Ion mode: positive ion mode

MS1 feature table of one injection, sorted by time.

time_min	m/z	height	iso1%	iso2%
18.05	305.905	2.5e1	-	-
18.05	117.937	1.6e1	-	-
18.05	199.994	1.3e1	-	-
18.05	581.651	7.9e0	-	-
18.06	263.876	3.8e1	-	-
18.07	288.898	2.4e1	-	-
18.07	410.796	1.5e1	-	-
18.07	293.852	1.5e1	-	-
18.07	202.024	1.4e1	-	-
18.07	131.930	8.1e0	-	-
18.07	104.961	5.1e0	-	-
18.08	131.978	2.0e1	-	-
18.08	414.755	1.7e1	-	-
18.08	338.860	8.1e0	-	-
18.08	479.744	8.1e0	-	-
18.10	149.957	2.5e1	-	-
18.10	293.855	1.8e1	-	-
18.10	217.867	1.4e1	-	-
18.11	115.972	4.4e1	-	-
18.11	133.938	7.1e0	-	-
18.11	143.970	4.4e1	-	-
18.11	129.957	9.1e0	-	-
18.12	131.930	8.1e0	-	-
18.12	298.903	6.1e0	-	-
18.13	256.894	2.9e1	-	-
18.13	480.729	2.2e1	51	-
18.13	183.991	1.9e1	-	-
18.13	131.936	1.1e1	-	-
18.14	160.981	1.4e1	-	-
18.14	127.977	7.1e0	-	-
18.15	143.963	4.6e1	-	-
18.15	180.998	1.0e1	-	-
18.15	271.889	9.1e0	-	-
18.15	133.932	6.1e0	-	-
18.16	193.924	1.9e1	-	-
18.16	642.650	1.1e1	-	-
18.17	263.874	2.9e1	-	-
18.17	361.810	1.9e1	-	-
18.17	273.900	7.1e0	-	-
18.18	131.982	1.4e1	-	-
18.18	581.633	1.1e1	-	-
18.18	138.983	1.0e1	-	-
18.18	109.028	6.1e0	-	-
18.20	291.875	1.0e1	-	-
18.20	364.803	7.1e0	-	-
18.20	103.960	6.1e0	-	-
18.21	256.898	1.9e1	-	-
18.21	217.872	1.0e1	-	-
18.21	272.902	6.5e0	-	-
18.22	145.962	2.1e1	-	-
18.22	241.888	2.4e1	-	-
18.22	480.721	1.4e1	-	-
18.23	304.890	1.7e1	-	-
18.23	126.973	1.4e1	-	-
18.23	183.991	1.3e1	-	-
18.24	201.016	3.5e1	-	-
18.24	270.900	1.0e1	-	-
18.24	146.983	8.9e0	-	-
18.24	125.971	8.4e0	-	-
18.25	101.969	7.1e0	-	-
18.26	494.742	5.1e0	-	-
18.27	185.991	4.2e1	-	-
18.27	406.801	1.1e1	-	-
18.27	112.963	2.2e1	-	-
18.27	102.093	1.5e1	-	-
18.27	272.896	7.7e0	-	-
18.30	140.961	1.7e1	-	-
18.30	153.951	9.1e0	-	-
18.31	263.874	3.1e1	-	-
18.31	105.963	5.1e0	-	-
18.32	137.970	7.1e0	-	-
18.32	336.867	6.9e0	-	-
18.32	278.919	6.1e0	-	-
18.33	310.860	9.1e0	-	-
18.33	115.974	2.6e1	-	-
18.33	111.025	1.7e1	-	-
18.34	111.974	2.6e1	-	-
18.34	118.946	2.5e1	-	-
18.35	121.123	5.1e0	-	-
18.37	100.509	6.1e0	-	-
18.38	126.977	1.4e1	-	-
18.38	275.895	1.1e1	-	-
18.38	131.936	7.1e0	-	-
18.38	153.012	7.1e0	-	-
18.38	107.068	5.1e0	-	-
18.40	406.804	8.1e0	-	-
18.40	361.792	7.1e0	-	-
18.41	153.960	8.3e0	-	-
18.41	100.936	8.2e0	-	-
18.41	409.807	6.1e0	-	-
18.41	210.926	5.1e0	-	-
18.42	135.947	1.8e1	-	-
18.43	263.869	2.8e1	-	-
18.44	144.959	8.1e0	-	-
18.45	363.801	1.6e1	-	-
18.45	157.029	5.3e0	-	-
18.46	285.894	1.0e1	-	-
18.46	107.956	9.1e0	-	-
18.46	276.904	9.1e0	-	-
18.48	100.928	1.1e1	-	-
18.49	102.095	1.4e1	-	-
18.49	480.726	6.1e0	-	-
18.49	155.003	4.2e1	-	-
18.49	184.986	1.0e1	-	-
18.50	114.972	2.2e1	-	-
18.50	145.965	2.2e1	-	-
18.50	112.020	5.1e0	-	-
18.52	143.963	4.6e1	-	-
18.52	100.513	5.1e0	-	-
18.54	408.806	2.0e1	-	-
18.54	101.968	9.1e0	-	-
18.54	116.955	7.1e0	-	-
18.54	525.721	4.5e0	-	-
18.55	155.008	4.6e1	-	-
18.55	258.892	3.7e1	-	-
18.55	160.993	1.8e1	-	-
18.55	287.905	1.5e1	-	-
18.55	137.961	6.1e0	-	-
18.56	414.759	7.1e0	-	-
18.58	117.939	2.6e1	-	-
18.58	100.939	1.6e1	-	-
18.59	246.869	3.0e1	-	-
18.60	114.973	1.7e1	-	-
18.60	139.968	4.2e1	-	-
18.60	118.948	3.8e1	-	-
18.60	111.974	1.9e1	-	-
18.60	112.968	8.1e0	-	-
18.61	182.982	3.2e1	-	-
18.62	142.967	4.2e1	-	-
18.62	185.994	1.8e1	-	-
18.62	108.967	5.1e0	-	-
18.63	263.869	1.8e1	-	-
18.63	107.952	9.1e0	-	-
18.64	246.874	2.8e1	-	-
18.64	115.969	1.0e1	-	-
18.65	186.963	3.0e1	-	-
18.65	107.073	8.1e0	-	-
18.65	112.963	8.1e0	-	-
18.66	130.973	3.5e1	-	-
18.66	128.955	3.2e1	-	-
18.66	107.958	1.2e1	-	-
18.67	102.092	1.4e1	-	-
18.68	142.964	4.2e1	-	-
18.68	146.945	2.3e1	-	-
18.68	161.992	1.0e1	-	-
18.70	114.968	1.1e1	-	-
18.71	135.950	3.5e1	-	-
18.71	258.892	2.9e1	-	-
18.71	135.953	2.3e1	-	-
18.72	117.940	3.4e1	-	-
18.73	408.801	1.2e1	-	-
18.73	265.881	5.1e0	-	-
18.74	185.989	2.1e1	-	-
18.75	143.966	3.7e1	-	-
18.75	193.929	1.4e1	-	-
18.76	293.859	6.1e0	-	-
18.76	156.969	5.1e0	-	-
18.79	112.960	8.1e0	-	-
18.79	131.940	6.7e0	-	-
18.80	100.934	2.0e1	-	-
18.80	160.991	2.0e1	-	-
18.82	143.962	3.6e1	-	-
18.82	146.941	1.2e1	-	-
18.83	111.975	7.1e0	-	-
18.83	414.774	7.1e0	-	-
18.84	408.786	1.3e1	-	-
18.84	101.969	9.4e0	-	-
18.84	338.855	6.1e0	-	-
18.85	155.007	3.2e1	-	-
18.85	184.996	7.2e0	-	-
18.85	112.963	7.1e0	-	-
18.86	135.949	3.6e1	-	-
18.87	118.950	4.5e1	-	-
18.87	201.011	1.3e1	-	-
18.87	114.972	1.6e1	-	-
18.89	182.977	2.1e1	-	-
18.89	185.987	1.3e1	-	-
18.89	291.867	6.3e0	-	-
18.89	174.037	5.2e0	-	-
18.93	258.888	2.1e1	-	-
18.93	100.939	1.8e1	-	-
18.93	116.949	5.1e0	-	-
18.93	155.011	3.0e1	-	-
18.94	117.940	3.9e1	-	-
18.94	146.944	2.5e1	-	-
18.94	102.095	1.9e1	-	-
18.95	246.874	1.5e1	-	-
18.95	102.950	6.1e0	-	-
18.97	107.070	5.1e0	-	-
18.98	143.966	3.2e1	-	-
18.98	142.962	3.0e1	-	-
18.99	114.970	1.3e1	-	-
19.00	135.949	3.7e1	-	-
19.00	111.975	6.1e0	-	-
19.01	258.896	1.8e1	-	-
19.01	303.897	9.1e0	-	-
19.02	408.787	1.2e1	-	-
19.02	149.961	8.1e0	-	-
19.03	143.962	3.2e1	-	-
19.03	128.953	2.4e1	-	-
19.03	185.993	1.5e1	-	-
19.03	140.969	9.2e0	-	-
19.04	139.970	2.3e1	-	-
19.04	116.949	9.1e0	-	-
19.04	281.054	8.1e0	-	-
19.04	136.961	6.2e0	-	-
19.04	107.957	1.5e1	-	-
19.04	193.934	8.5e0	-	-
19.04	453.795	7.3e0	-	-
19.04	101.974	6.7e0	-	-
19.08	115.965	6.1e0	-	-
19.09	141.000	8.1e0	-	-
19.09	144.974	7.4e0	-	-
19.11	135.950	3.5e1	-	-
19.12	102.956	5.1e0	-	-
19.14	130.975	1.6e1	-	-
19.15	186.968	2.1e1	-	-
19.15	133.959	5.1e0	-	-
19.15	139.968	2.2e1	-	-
19.16	143.966	3.1e1	-	-
19.17	111.972	6.7e0	-	-
19.18	223.070	5.1e0	-	-
19.19	241.893	1.0e1	-	-
19.20	144.966	7.9e0	-	-
19.20	114.971	1.2e1	-	-
19.20	101.966	9.1e0	-	-
19.21	107.956	1.6e1	-	-
19.21	102.952	5.1e0	-	-
19.22	363.803	5.1e0	-	-
19.22	115.944	5.1e0	-	-
19.22	112.963	5.1e0	-	-
19.23	155.014	2.1e1	-	-
19.24	100.935	1.2e1	-	-
19.24	159.978	1.1e1	-	-
19.26	128.957	2.2e1	-	-
19.27	142.965	2.6e1	-	-
19.27	160.995	2.0e1	-	-
19.28	128.035	7.1e0	-	-
19.29	195.915	7.1e0	-	-
19.31	115.974	8.1e0	-	-
19.31	235.884	5.0e0	-	-
19.31	139.970	2.3e1	-	-
19.33	107.076	7.1e0	-	-
19.34	201.017	1.6e1	-	-
19.36	193.930	5.1e0	-	-
19.37	158.969	3.7e1	-	-
19.37	142.969	2.4e1	-	-
19.38	111.971	7.1e0	-	-
19.38	140.998	5.0e0	-	-
19.39	186.959	1.9e1	-	-
19.39	128.034	5.9e0	-	-
19.40	174.036	7.1e0	-	-
19.40	195.920	7.1e0	-	-
19.42	102.095	1.7e1	-	-
19.44	114.955	5.1e0	-	-
